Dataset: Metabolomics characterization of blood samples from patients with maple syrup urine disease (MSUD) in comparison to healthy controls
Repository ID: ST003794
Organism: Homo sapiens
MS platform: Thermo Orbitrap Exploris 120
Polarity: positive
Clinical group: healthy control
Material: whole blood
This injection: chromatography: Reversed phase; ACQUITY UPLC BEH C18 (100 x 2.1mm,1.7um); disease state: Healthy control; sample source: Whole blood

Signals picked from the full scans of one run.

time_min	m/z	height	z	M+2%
0.48	408.7618	1.3e6	-	-
0.48	222.8678	1.2e6	-	-
0.48	466.7203	1.2e6	-	-
0.48	216.0146	1.1e6	-	-
0.48	450.7464	1.1e6	-	-
0.48	398.7329	1.1e6	-	-
0.48	194.0326	1.1e6	-	-
0.48	211.1417	1.0e6	-	-
0.48	448.7492	1.0e6	-	-
0.48	376.8137	9.6e5	-	-
0.48	464.7231	9.3e5	-	-
0.48	306.8291	8.6e5	-	-
0.48	270.7896	8.1e5	-	-
0.48	322.8031	7.7e5	-	-
0.48	482.6941	6.9e5	-	-
0.48	432.7753	6.4e5	-	-
0.48	205.1547	6.2e5	-	-
0.48	245.2336	6.2e5	-	-
0.48	468.7177	6.1e5	-	-
0.48	200.0406	5.9e5	-	-
0.48	272.7869	5.7e5	-	-
0.48	358.8426	5.6e5	-	-
0.48	324.8004	5.6e5	-	-
0.48	602.6955	5.3e5	-	-
0.48	452.7436	5.3e5	-	-
0.48	524.6791	5.1e5	-	-
0.48	199.0843	5.0e5	-	-
0.48	592.6670	4.9e5	-	-
0.48	676.6282	4.8e5	-	-
0.48	660.6539	4.7e5	-	-
0.48	221.0662	4.6e5	-	-
0.48	400.7302	4.4e5	-	-
0.48	692.6024	4.2e5	-	-
0.48	550.6814	4.2e5	-	-
0.48	472.6652	4.0e5	-	-
0.48	231.9885	4.0e5	-	-
0.48	338.7771	3.9e5	-	-
0.48	205.0924	3.9e5	-	-
0.48	522.6822	3.7e5	-	-
0.48	340.7743	3.6e5	-	-
0.48	734.5868	3.4e5	-	-
0.48	98.9201	3.4e5	-	-
0.48	526.6762	3.3e5	-	-
0.48	436.7698	3.3e5	-	-
0.48	610.6379	3.3e5	-	-
0.48	412.7095	3.1e5	-	-
0.48	502.7608	3.0e5	-	-
0.48	674.6311	3.0e5	-	-
0.48	634.6454	3.0e5	-	-
0.48	750.5612	3.0e5	-	-
0.48	470.6680	2.8e5	-	-
0.48	500.7643	2.8e5	-	-
0.48	678.6253	2.8e5	-	-
0.48	368.7821	2.7e5	-	-
0.48	658.6574	2.6e5	-	-
0.48	652.6231	2.6e5	-	-
0.48	520.7314	2.6e5	-	-
0.48	820.5444	2.5e5	-	-
0.48	594.6643	2.5e5	-	-
0.48	604.6931	2.5e5	-	-
0.48	818.5484	2.5e5	-	-
0.48	746.6122	2.4e5	-	-
0.48	606.6434	2.4e5	-	-
0.48	542.6500	2.3e5	-	-
0.48	271.9518	2.3e5	-	-
0.48	786.5978	2.3e5	-	-
0.48	584.6354	2.3e5	-	-
0.48	752.5573	2.3e5	-	-
0.48	418.7987	2.2e5	-	-
0.48	416.7042	2.1e5	-	-
0.48	624.6149	2.1e5	-	-
0.48	708.5792	2.0e5	-	-
0.48	574.6962	1.9e5	-	-
0.48	180.8830	1.9e5	-	-
0.48	532.6211	1.6e5	-	-
0.48	636.6459	1.6e5	-	-
0.49	258.8105	1.4e6	-	-
0.49	212.0795	1.1e6	-	-
0.49	382.7589	1.0e6	-	-
0.49	178.0587	1.0e6	-	-
0.49	380.7616	9.2e5	-	-
0.49	227.2230	9.2e5	-	-
0.49	183.1104	8.8e5	-	-
0.49	175.1189	8.1e5	-	-
0.49	224.8649	7.7e5	-	-
0.49	396.7357	7.7e5	-	-
0.49	279.1291	6.8e5	-	-
0.49	434.7725	6.6e5	-	-
0.49	366.7849	5.6e5	-	-
0.49	234.0616	5.6e5	-	-
0.49	364.7876	5.4e5	-	-
0.49	175.1441	5.3e5	-	-
0.49	222.0289	5.1e5	-	-
0.49	608.6403	5.0e5	-	-
0.49	480.6969	4.9e5	-	-
0.49	458.6888	4.9e5	-	-
0.49	384.7562	4.8e5	-	-
0.49	330.7455	4.8e5	-	-
0.49	197.1008	4.5e5	-	-
0.49	152.0683	4.5e5	-	-
